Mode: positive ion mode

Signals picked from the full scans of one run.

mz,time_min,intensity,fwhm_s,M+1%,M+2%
804.003,4.08,2.7e4,2,155,-
542.836,4.08,2.2e4,3,119,-
648.795,4.08,2.0e4,3,-,-
543.835,4.08,1.6e4,2,62,-
543.666,4.08,1.6e4,3,97,-
540.168,4.08,1.4e4,2,-,-
543.340,4.08,1.4e4,2,-,-
643.400,4.08,1.1e4,2,-,-
648.601,4.08,1.1e4,2,-,-
806.732,4.08,9.9e3,3,-,-
539.343,4.08,9.7e3,2,91,-
644.595,4.08,9.7e3,2,-,-
539.998,4.08,9.7e3,2,101,-
539.175,4.08,8.8e3,2,112,-
644.394,4.08,8.5e3,2,-,-
532.004,4.08,8.4e3,2,49,-
644.797,4.08,7.9e3,2,-,-
651.394,4.08,7.7e3,2,-,-
624.581,4.08,7.2e3,3,-,-
642.589,4.08,7.0e3,2,-,-
633.585,4.08,6.4e3,2,-,-
627.984,4.08,6.0e3,2,-,-
640.975,4.08,6.0e3,2,-,-
660.398,4.08,5.9e3,1,-,-
641.171,4.08,5.6e3,1,-,-
652.982,4.08,4.5e3,1,-,-
549.683,4.09,2.7e4,3,-,-
657.208,4.09,2.6e4,2,-,-
551.172,4.09,2.5e4,3,-,-
648.996,4.09,2.4e4,3,-,-
542.181,4.09,2.3e4,3,56,-
805.243,4.09,2.2e4,2,128,-
649.196,4.09,2.0e4,3,-,-
816.251,4.09,2.0e4,2,137,-
652.407,4.09,1.9e4,3,-,-
643.604,4.09,1.9e4,2,-,-
647.607,4.09,1.7e4,2,-,-
643.803,4.09,1.5e4,2,-,-
542.016,4.09,1.4e4,2,140,-
657.407,4.09,1.3e4,2,-,-
652.809,4.09,1.1e4,2,-,-
658.202,4.09,9.9e3,2,-,-
652.205,4.09,9.7e3,1,-,-
644.003,4.09,9.4e3,2,-,-
653.399,4.09,9.0e3,2,60,-
633.387,4.09,7.9e3,2,-,-
642.391,4.09,7.2e3,3,-,-
649.982,4.09,7.2e3,1,-,-
660.199,4.09,6.0e3,1,-,-
540.502,4.09,5.7e3,1,-,-
660.790,4.09,5.2e3,1,-,-
660.592,4.09,5.0e3,2,-,-
558.015,4.09,2.2e4,2,74,-
658.002,4.09,2.2e4,2,-,-
657.602,4.09,2.1e4,2,-,-
508.326,4.09,2.0e4,2,-,-
656.415,4.09,1.9e4,2,-,-
546.681,4.09,1.7e4,2,-,-
551.007,4.09,1.6e4,2,98,-
652.609,4.09,1.6e4,2,-,-
549.350,4.09,1.5e4,2,99,-
554.840,4.09,1.5e4,2,65,-
546.846,4.09,1.3e4,2,-,-
740.397,4.09,1.3e4,2,-,-
666.213,4.09,1.2e4,2,-,-
544.345,4.09,1.2e4,2,-,-
547.339,4.09,1.1e4,3,134,-
661.011,4.09,1.1e4,2,-,-
526.334,4.09,1.1e4,2,-,-
702.438,4.09,1.0e4,3,-,-
817.736,4.09,9.8e3,2,63,-
551.507,4.09,9.5e3,1,-,-
651.197,4.09,8.2e3,2,-,-
653.600,4.09,8.2e3,2,-,-
547.013,4.09,8.1e3,2,-,-
552.165,4.09,8.0e3,2,-,-
568.011,4.09,7.6e3,2,-,-
658.786,4.09,7.3e3,2,-,-
553.849,4.09,7.0e3,2,-,-
541.164,4.09,6.7e3,2,-,-
548.169,4.09,6.6e3,1,96,-
658.584,4.09,5.8e3,2,-,-
811.001,4.09,5.7e3,1,95,-
820.489,4.09,5.2e3,2,-,-
658.986,4.09,4.6e3,1,-,-
666.012,4.10,2.6e4,2,-,-
558.509,4.10,2.4e4,2,-,-
827.255,4.10,2.3e4,2,105,-
556.690,4.10,2.3e4,2,136,-
665.221,4.10,2.1e4,2,-,-
666.807,4.10,2.0e4,2,-,-
838.264,4.10,1.9e4,2,140,-
554.185,4.10,1.7e4,2,-,-
661.212,4.10,1.7e4,2,-,-
661.415,4.10,1.7e4,2,-,-
554.019,4.10,1.6e4,2,-,-
554.673,4.10,1.3e4,2,89,-
558.845,4.10,1.2e4,1,81,-
667.007,4.10,1.1e4,2,-,-
555.673,4.10,9.9e3,2,-,-
828.742,4.10,9.8e3,2,57,-
662.407,4.10,9.4e3,2,-,-
662.204,4.10,9.3e3,2,-,-
669.817,4.10,9.3e3,2,-,-
661.616,4.10,9.2e3,2,-,-
828.995,4.10,8.3e3,2,-,-
642.193,4.10,8.1e3,2,-,-
575.351,4.10,7.4e3,1,102,-
553.171,4.10,7.3e3,2,-,-
559.337,4.10,7.0e3,2,-,-
660.001,4.10,6.5e3,2,-,-
668.997,4.10,6.4e3,2,-,-
667.793,4.10,6.4e3,1,-,-
677.812,4.10,6.4e3,2,-,-
678.013,4.10,6.0e3,1,-,-
669.596,4.10,5.8e3,1,-,-
831.746,4.10,4.6e3,2,-,-
675.410,4.10,2.7e4,1,-,-
837.019,4.10,2.5e4,2,49,63
564.028,4.10,2.5e4,2,153,-
565.847,4.10,2.5e4,2,63,-
565.683,4.10,2.4e4,2,91,-
675.611,4.10,2.3e4,2,-,-
562.181,4.10,2.0e4,2,-,-
674.027,4.10,1.9e4,2,-,-
561.355,4.10,1.8e4,2,66,-
670.218,4.10,1.7e4,2,-,-
670.017,4.10,1.7e4,2,-,-
675.016,4.10,1.5e4,2,-,-
561.189,4.10,1.3e4,2,116,-
562.013,4.10,1.2e4,2,117,-
670.421,4.10,1.1e4,3,-,-
839.753,4.10,1.0e4,2,-,-
563.177,4.10,8.9e3,2,-,-
680.015,4.10,7.8e3,2,-,-
562.516,4.10,7.8e3,1,-,-
671.012,4.10,7.7e3,2,-,-
667.593,4.10,7.7e3,2,-,-
840.001,4.10,7.5e3,2,-,-
650.996,4.10,7.3e3,2,-,-
560.675,4.10,7.2e3,2,-,-
582.853,4.10,7.0e3,2,-,-
676.398,4.10,6.9e3,2,-,-
667.392,4.10,6.7e3,1,-,-
560.174,4.10,6.0e3,2,-,-
659.804,4.10,5.6e3,2,-,-
683.623,4.11,2.6e4,2,44,-
571.362,4.11,2.5e4,2,98,-
568.693,4.11,2.1e4,2,43,-
849.270,4.11,2.0e4,3,137,-
682.831,4.11,1.9e4,2,-,-
569.517,4.11,1.8e4,2,-,-
568.861,4.11,1.6e4,2,57,-
678.823,4.11,1.6e4,2,-,-
679.026,4.11,1.5e4,2,-,-
572.035,4.11,1.4e4,2,-,-
569.350,4.11,1.4e4,2,133,-
683.822,4.11,1.4e4,2,-,-
573.517,4.11,1.3e4,2,68,-
566.674,4.11,1.2e4,2,-,-
575.861,4.11,1.1e4,1,80,-
569.032,4.11,1.1e4,2,-,-
574.180,4.11,1.0e4,2,-,-
679.816,4.11,1.0e4,2,-,-
679.226,4.11,9.8e3,2,-,-
687.427,4.11,9.6e3,2,-,-
568.522,4.11,9.3e3,2,-,-
575.183,4.11,9.0e3,2,80,-
850.509,4.11,8.9e3,2,94,-
570.686,4.11,8.8e3,2,-,-
567.681,4.11,8.2e3,2,87,-
679.422,4.11,7.8e3,2,-,-
685.203,4.11,6.9e3,2,-,-
231.910,4.11,5.9e3,3,-,-
692.425,4.12,2.4e4,2,43,-
576.195,4.12,2.0e4,2,-,-
576.031,4.12,2.0e4,2,-,-
860.275,4.12,1.9e4,2,142,-
691.637,4.12,1.7e4,2,-,-
576.689,4.12,1.6e4,3,85,-
861.024,4.12,1.6e4,2,58,-
687.626,4.12,1.6e4,2,-,-
576.854,4.12,1.5e4,2,86,-
692.628,4.12,1.1e4,2,-,-
850.760,4.12,1.0e4,2,-,-
582.689,4.12,1.0e4,3,-,-
583.841,4.12,8.6e3,2,-,-
688.032,4.12,8.4e3,1,-,-
589.859,4.12,8.2e3,1,114,-
688.821,4.12,8.1e3,1,-,-
590.024,4.12,8.0e3,2,-,-
668.809,4.12,7.4e3,2,-,-
696.229,4.12,7.2e3,1,-,-
870.039,4.12,2.7e4,2,142,-
588.025,4.12,2.6e4,2,-,-
701.234,4.12,2.4e4,2,-,-
584.195,4.12,2.2e4,2,36,-
693.021,4.12,2.1e4,2,-,-
871.282,4.12,2.1e4,2,118,-
580.356,4.12,2.1e4,3,161,-
583.367,4.12,1.7e4,2,113,-
587.534,4.12,1.6e4,2,-,-
700.441,4.12,1.6e4,3,-,-
584.027,4.12,1.5e4,2,105,-
696.433,4.12,1.5e4,2,-,-
687.827,4.12,1.5e4,3,-,-
577.687,4.12,1.2e4,2,-,-
696.636,4.12,1.2e4,2,-,-
872.769,4.12,1.1e4,2,-,-
581.186,4.12,1.0e4,2,67,-
861.763,4.12,1.0e4,2,-,-
705.642,4.12,8.9e3,2,-,-
702.228,4.12,8.8e3,2,-,-
696.836,4.12,8.1e3,1,-,-
697.626,4.12,7.0e3,1,-,-
581.689,4.12,6.8e3,2,-,-
695.222,4.12,6.7e3,2,-,-
697.426,4.12,6.5e3,1,-,-
668.608,4.12,6.3e3,2,-,-
704.224,4.12,5.9e3,2,-,-
782.567,4.12,4.9e3,2,-,-
710.039,4.13,2.7e4,2,-,-
882.537,4.13,2.6e4,2,64,-
595.030,4.13,2.5e4,2,96,-
593.375,4.13,2.5e4,2,-,-
590.705,4.13,2.2e4,2,-,-
594.051,4.13,2.1e4,3,-,-
881.046,4.13,2.0e4,2,173,-
591.531,4.13,1.9e4,2,-,-
702.025,4.13,1.8e4,2,-,-
882.291,4.13,1.7e4,2,145,-
595.529,4.13,1.6e4,3,62,-
710.832,4.13,1.5e4,2,-,-
583.197,4.13,1.5e4,2,108,-
709.247,4.13,1.5e4,2,-,-
588.688,4.13,1.4e4,2,-,-
701.433,4.13,1.4e4,2,-,-
597.198,4.13,1.1e4,2,66,-
705.239,4.13,1.1e4,3,-,-
705.440,4.13,1.1e4,2,-,-
710.238,4.13,1.1e4,2,-,-
711.032,4.13,9.8e3,2,-,-
582.190,4.13,8.4e3,2,-,-
604.867,4.13,8.4e3,2,-,-
718.242,4.13,2.7e4,2,48,-
893.544,4.13,2.7e4,2,-,-
717.855,4.13,2.6e4,2,-,-
717.250,4.13,2.5e4,2,-,-
718.844,4.13,2.3e4,2,37,-
719.438,4.13,1.9e4,2,-,-
598.209,4.13,1.9e4,2,58,-
598.042,4.13,1.9e4,2,-,-
893.295,4.13,1.9e4,2,136,-
892.053,4.13,1.8e4,2,63,-
719.636,4.13,1.6e4,2,-,-
598.697,4.13,1.5e4,3,89,-
591.362,4.13,1.5e4,3,138,-
718.050,4.13,1.5e4,2,69,-
596.189,4.13,1.2e4,2,-,-
714.046,4.13,1.0e4,2,-,-
590.537,4.13,9.9e3,2,-,-
714.246,4.13,9.9e3,2,-,-
589.697,4.13,9.3e3,2,100,-
597.870,4.13,8.4e3,2,-,-
713.838,4.13,8.4e3,1,-,-
894.783,4.13,8.2e3,2,-,-
597.364,4.13,7.5e3,2,101,-
723.451,4.13,6.1e3,3,-,-
726.657,4.14,2.7e4,2,-,-
904.551,4.14,2.4e4,2,64,-
608.719,4.14,2.3e4,2,-,-
727.050,4.14,2.2e4,2,-,-
602.370,4.14,2.1e4,2,149,-
727.649,4.14,2.0e4,2,-,-
726.059,4.14,1.9e4,2,-,-
598.867,4.14,1.7e4,2,63,-
903.061,4.14,1.7e4,2,62,94
728.443,4.14,1.6e4,2,-,-
605.379,4.14,1.5e4,3,102,-
726.857,4.14,1.3e4,2,-,-
612.884,4.14,1.3e4,2,-,-
606.374,4.14,1.3e4,2,-,-
605.209,4.14,1.2e4,2,140,-
599.703,4.14,1.1e4,2,-,-
592.197,4.14,9.6e3,2,81,-
728.643,4.14,8.7e3,1,-,-
604.370,4.14,7.3e3,2,149,-
299.110,4.14,5.7e3,1,-,-
608.056,4.14,2.6e4,2,-,-
736.253,4.14,2.3e4,2,-,-
615.390,4.14,2.2e4,2,-,-
735.464,4.14,2.2e4,2,-,-
915.558,4.14,2.0e4,2,75,-
736.453,4.14,2.0e4,2,-,-
612.715,4.14,1.9e4,2,-,-
606.207,4.14,1.8e4,2,42,-
616.062,4.14,1.8e4,2,-,-
914.066,4.14,1.7e4,2,169,-
734.859,4.14,1.7e4,2,-,-
620.223,4.14,1.6e4,2,-,-
735.855,4.14,1.6e4,3,52,-
735.663,4.14,1.2e4,2,-,-
737.046,4.14,1.2e4,3,-,-
926.078,4.14,1.1e4,2,-,-
610.703,4.14,1.1e4,2,-,-
613.544,4.14,1.1e4,2,-,-
906.039,4.14,9.8e3,2,-,-
736.654,4.14,9.4e3,2,-,-
745.461,4.14,9.4e3,2,-,-
613.061,4.14,8.8e3,2,-,-
744.468,4.14,8.7e3,1,-,-
727.848,4.14,8.6e3,2,-,-
916.795,4.14,8.0e3,2,-,-
731.857,4.14,8.0e3,1,-,-
611.711,4.14,7.9e3,2,-,-
917.048,4.14,7.7e3,1,-,-
619.376,4.14,7.7e3,2,107,-
731.652,4.14,7.1e3,2,-,-
627.868,4.14,6.7e3,2,-,-
610.856,4.14,6.5e3,2,-,-
611.872,4.14,6.4e3,2,176,-
624.057,4.15,2.8e4,2,-,-
925.324,4.15,2.5e4,2,70,-
925.575,4.15,2.5e4,2,-,-
744.856,4.15,2.3e4,2,50,-
745.058,4.15,2.2e4,2,48,-
622.727,4.15,2.2e4,2,-,-
744.268,4.15,1.9e4,2,-,-
926.564,4.15,1.9e4,2,68,-
745.258,4.15,1.6e4,2,-,-
744.660,4.15,1.5e4,2,50,-
624.384,4.15,1.4e4,2,153,-
743.666,4.15,1.4e4,2,-,-
620.058,4.15,1.4e4,2,-,-
925.072,4.15,1.2e4,2,-,-
620.713,4.15,1.1e4,2,85,-
620.882,4.15,1.0e4,2,97,-
613.377,4.15,9.5e3,2,142,-
626.711,4.15,9.4e3,2,-,-
618.207,4.15,9.2e3,1,-,-
619.213,4.15,9.2e3,2,89,-
537.337,4.15,7.5e3,2,-,-
927.805,4.15,5.6e3,1,-,-
752.875,4.15,2.6e4,2,-,-
623.556,4.15,2.5e4,3,157,-
752.672,4.15,2.4e4,2,-,-
936.580,4.15,2.2e4,2,-,-
936.331,4.15,2.1e4,2,80,-
753.865,4.15,2.1e4,2,-,-
753.664,4.15,2.0e4,2,41,-
630.065,4.15,1.9e4,2,-,-
631.885,4.15,1.8e4,2,90,-
753.073,4.15,1.7e4,2,-,-
623.395,4.15,1.6e4,2,-,-
937.570,4.15,1.6e4,2,63,-
753.465,4.15,1.4e4,2,-,-
752.471,4.15,1.3e4,2,-,-
628.219,4.15,1.2e4,2,-,-
543.626,4.15,1.0e4,2,-,-
549.919,4.15,1.0e4,2,-,-
543.483,4.15,1.0e4,3,-,-
936.080,4.15,1.0e4,2,73,97
753.271,4.15,9.2e3,2,-,-
544.191,4.15,7.6e3,2,-,-
543.770,4.15,7.6e3,2,-,-
544.476,4.15,6.4e3,1,-,-
531.612,4.15,6.4e3,1,-,-
628.555,4.15,4.6e3,1,-,-
761.477,4.16,2.4e4,2,-,-
638.231,4.16,2.3e4,2,137,-
761.678,4.16,2.2e4,2,-,-
639.227,4.16,1.9e4,2,41,-
762.670,4.16,1.9e4,2,-,-
630.733,4.16,1.8e4,2,-,-
947.337,4.16,1.7e4,2,77,-
637.402,4.16,1.7e4,2,-,-
762.470,4.16,1.7e4,2,-,-
761.879,4.16,1.5e4,2,-,-
638.077,4.16,1.5e4,2,-,-
634.730,4.16,1.3e4,2,-,-
948.578,4.16,1.3e4,2,82,-
631.561,4.16,1.2e4,2,-,-
761.275,4.16,1.2e4,2,-,-
762.867,4.16,1.2e4,2,-,-
754.065,4.16,1.2e4,3,-,-
762.270,4.16,1.1e4,2,60,-
627.386,4.16,9.8e3,3,108,-
550.480,4.16,9.4e3,2,-,-
635.388,4.16,8.6e3,3,123,-
627.222,4.16,8.5e3,2,124,-
754.859,4.16,8.4e3,2,-,-
549.627,4.16,8.1e3,2,-,-
635.553,4.16,8.0e3,2,-,-
542.921,4.16,7.6e3,1,-,-
628.052,4.16,7.3e3,1,130,-
550.057,4.16,7.2e3,2,-,-
763.462,4.16,7.0e3,2,-,-
550.341,4.16,7.0e3,2,-,-
547.336,4.16,6.7e3,2,-,-
644.909,4.16,2.5e4,2,78,-
